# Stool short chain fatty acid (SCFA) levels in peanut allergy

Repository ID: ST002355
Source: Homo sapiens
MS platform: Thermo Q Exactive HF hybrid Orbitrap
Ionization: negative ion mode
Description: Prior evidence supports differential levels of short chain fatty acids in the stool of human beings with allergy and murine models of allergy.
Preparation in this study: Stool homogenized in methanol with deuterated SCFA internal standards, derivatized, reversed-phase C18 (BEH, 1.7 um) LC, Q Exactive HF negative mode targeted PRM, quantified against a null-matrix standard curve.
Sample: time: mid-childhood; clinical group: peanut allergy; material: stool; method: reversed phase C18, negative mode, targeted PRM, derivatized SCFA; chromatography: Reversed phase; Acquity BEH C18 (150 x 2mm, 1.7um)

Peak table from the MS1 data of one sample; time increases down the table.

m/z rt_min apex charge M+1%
390.8749 6.42 5.3e3 - -
160.9145 6.43 8.2e3 - -
171.8313 6.43 7.7e3 - -
226.9002 6.43 5.5e3 - -
191.9304 6.43 5.1e3 - -
180.9296 6.43 9.3e3 - -
288.9148 6.43 5.5e3 - -
186.1130 6.43 6.0e3 - -
375.8442 6.43 5.0e3 - -
174.9144 6.44 1.5e4 - -
235.8618 6.44 9.5e3 - -
341.9059 6.44 5.1e3 - -
171.8307 6.44 7.0e3 - -
462.8796 6.44 6.7e3 - -
296.8904 6.45 1.2e4 - -
160.9143 6.45 7.8e3 - -
158.8922 6.45 5.3e3 - -
168.9480 6.46 7.8e3 - -
369.8612 6.46 6.2e3 - -
417.9255 6.46 5.9e3 - -
160.9143 6.47 6.7e3 - -
207.9846 6.47 5.0e3 - -
360.0454 6.47 9.0e3 - -
236.9363 6.47 5.9e3 - -
180.9290 6.48 8.3e3 - -
285.0805 6.48 2.6e4 - -
390.8748 6.49 5.7e3 - -
299.1139 6.49 5.7e3 - -
269.0856 6.49 5.6e3 - -
168.9481 6.49 6.9e3 - -
191.9312 6.49 6.8e3 - -
174.9140 6.50 1.4e4 - -
286.9124 6.50 6.7e3 - -
358.8613 6.50 5.0e3 - -
159.9644 6.51 5.8e3 - -
291.8748 6.51 6.0e3 - -
157.0861 6.52 7.8e3 - -
263.8896 6.52 5.1e3 - -
303.1099 6.52 5.0e3 - -
160.9145 6.52 8.1e3 - -
345.8645 6.52 6.0e3 - -
360.8581 6.52 5.4e3 - -
301.9185 6.53 1.4e4 - -
171.8313 6.53 8.0e3 - -
317.8924 6.53 7.3e3 - -
242.8749 6.53 6.3e3 - -
273.9236 6.53 5.9e3 - -
273.1347 6.53 5.6e3 - -
190.0140 6.53 5.5e3 - -
199.0020 6.53 5.2e3 - -
171.0193 6.53 5.2e3 - -
168.9195 6.53 6.2e3 - -
252.0990 6.54 6.8e3 - -
235.8612 6.54 9.6e3 - -
160.9145 6.54 7.6e3 - -
172.8296 6.54 5.1e3 - -
286.0838 6.54 5.2e3 - -
267.9089 6.55 9.4e3 - -
345.9020 6.55 6.4e3 - -
202.9179 6.55 5.4e3 - -
257.1032 6.56 2.2e4 - -
266.9102 6.56 7.9e3 - -
228.9939 6.56 5.1e3 - -
306.9378 6.56 5.0e3 - -
180.0408 6.56 5.0e3 - -
234.1580 6.56 9.5e3 - -
314.8741 6.56 5.5e3 - -
299.0961 6.56 5.3e3 - -
206.0568 6.57 2.2e4 - -
184.8891 6.57 6.6e3 - -
237.9244 6.57 6.0e3 - -
171.8312 6.57 6.7e3 - -
291.1102 6.57 6.1e3 - -
189.0763 6.57 5.2e3 - -
164.8948 6.57 5.1e3 - -
174.9963 6.58 1.4e4 - -
235.9909 6.58 9.5e3 - -
180.9119 6.58 6.0e3 - -
389.8920 6.58 6.0e3 - -
391.8885 6.59 5.6e3 - -
160.9142 6.60 6.9e3 - -
180.9293 6.60 8.1e3 - -
250.0833 6.60 6.8e3 - -
358.8613 6.61 5.5e3 - -
373.9054 6.61 5.3e3 - -
174.9141 6.61 1.4e4 - -
235.8614 6.61 9.3e3 - -
391.8973 6.61 6.1e3 - -
360.8581 6.61 5.1e3 - -
424.1156 6.62 2.7e4 1 26
470.1211 6.62 5.5e3 - -
219.8452 6.62 5.4e3 - -
288.9148 6.62 5.1e3 - -
190.0140 6.62 6.2e3 - -
266.9947 6.62 5.2e3 - -
352.8728 6.62 5.0e3 - -
400.1114 6.63 6.8e3 - -
201.9319 6.63 6.7e3 - -
193.0501 6.63 5.6e3 - -
163.8966 6.64 1.4e4 - -
